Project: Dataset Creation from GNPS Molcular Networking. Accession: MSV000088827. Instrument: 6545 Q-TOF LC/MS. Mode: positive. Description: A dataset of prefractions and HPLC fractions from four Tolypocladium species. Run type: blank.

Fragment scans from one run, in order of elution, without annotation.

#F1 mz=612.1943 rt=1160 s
57.0698 195;
73.0469 415;
74.0456 171;
209.0463 217;
223.0602 203;
271.2784 146;
281.0512 299;
282.0549 119;
283.0634 180;
355.0720 463;
356.0689 458;
357.0643 401;
371.1019 216;
372.1018 148;
432.9947 303;
433.9979 155;
446.9726 999;
447.9720 351;
448.9696 599;
449.9706 173;
460.9462 193;
506.9594 132

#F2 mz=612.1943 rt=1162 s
73.0465 473;
89.0600 323;
178.1142 230;
223.0646 613;
267.9959 206;
281.0518 638;
282.0501 199;
283.0442 284;
341.0176 310;
355.0690 843;
356.0694 273;
357.0707 414;
371.0963 225;
372.1047 359;
388.9602 234;
429.0893 300;
432.9923 901;
434.9911 529;
446.9717 957;
447.9716 914;
448.9722 999;
460.9503 365

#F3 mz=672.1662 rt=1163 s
73.0469 147;
221.0859 62;
223.0628 298;
281.0501 363;
297.0819 232;
298.0829 93;
341.0183 261;
341.0550 94;
342.0177 80;
355.0699 999;
356.0697 307;
357.0673 237;
371.1010 396;
372.1027 164;
373.0979 106;
415.0346 274;
415.0700 86;
416.0369 89;
416.0740 70;
417.0338 95;
429.0880 96;
672.1639 139

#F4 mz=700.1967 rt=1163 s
81.0165 201;
97.1007 603;
171.9251 340;
371.0985 177;
372.1063 919;
387.9643 281;
392.1020 508;
484.8059 593;
603.2945 235;
609.0234 999;
619.3356 332

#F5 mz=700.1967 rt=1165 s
184.0714 861;
219.1765 999;
282.2286 527;
341.0174 155;
355.0662 288;
379.8548 319;
416.0353 608;
462.9520 418;
511.3101 93;
530.3426 522;
579.3613 315;
640.6357 402;
661.5293 156;
682.6432 391

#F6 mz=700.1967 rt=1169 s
113.0600 106;
115.0938 999;
191.1284 112;
266.9960 980;
278.1520 416;
281.0463 595;
386.9678 250;
417.2667 280;
434.4103 547;
434.4684 22;
446.9661 285;
447.1631 144;
531.3640 612;
543.4304 65

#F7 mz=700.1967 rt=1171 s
117.0903 999;
117.1405 19;
147.0648 328;
195.0956 548;
267.0679 128;
372.1041 293;
392.1399 472;
405.2333 88;
446.9711 85;
644.1555 162

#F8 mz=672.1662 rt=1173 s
221.0849 85;
223.0626 250;
224.0611 145;
225.0610 53;
266.9961 51;
281.0508 389;
282.0500 146;
297.0821 213;
298.0824 92;
341.0169 187;
341.0522 150;
355.0688 999;
356.0709 349;
357.0664 205;
371.1010 458;
372.0999 134;
373.0985 118;
415.0342 251;
415.0690 58;
416.0418 74;
417.0422 52;
429.0901 54

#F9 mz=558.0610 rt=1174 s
117.0932 255;
239.0035 187;
239.9714 364;
252.9866 198;
267.1190 120;
299.0074 888;
300.0047 447;
301.0038 486;
312.9857 999;
314.9862 138;
320.1508 39;
323.2562 114;
359.0157 190;
360.0232 100;
361.0222 117;
362.0117 105;
435.0371 244;
446.9575 227

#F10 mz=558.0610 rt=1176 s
59.0502 281;
141.1131 513;
298.2963 375;
299.0099 332;
312.9859 520;
313.3417 47;
313.9900 399;
314.2553 665;
314.9860 147;
315.9825 999;
327.9646 263;
346.2232 218;
358.9390 99;
359.0076 927;
361.0037 296;
362.0052 238

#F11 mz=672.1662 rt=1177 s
73.0459 50;
223.0649 172;
224.0663 60;
225.0426 56;
281.0506 293;
282.0499 92;
283.0476 97;
297.0820 252;
341.0175 159;
341.0518 80;
355.0692 999;
356.0693 230;
357.0692 196;
371.1033 353;
372.0395 70;
372.0974 116;
373.0945 60;
415.0353 118;
417.0374 70;
429.0832 77;
447.0925 49;
564.0756 58

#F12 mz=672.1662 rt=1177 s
73.0469 963;
74.0479 74;
147.0657 172;
207.0313 249;
223.0633 323;
224.0624 164;
250.9669 50;
252.9819 50;
266.9990 336;
268.9982 74;
281.0520 999;
282.0511 190;
283.0473 152;
323.0063 61;
326.9661 53;
327.9653 121;
341.0168 87;
341.0504 74;
342.0155 86;
355.0702 429;
356.0694 98;
357.0712 66
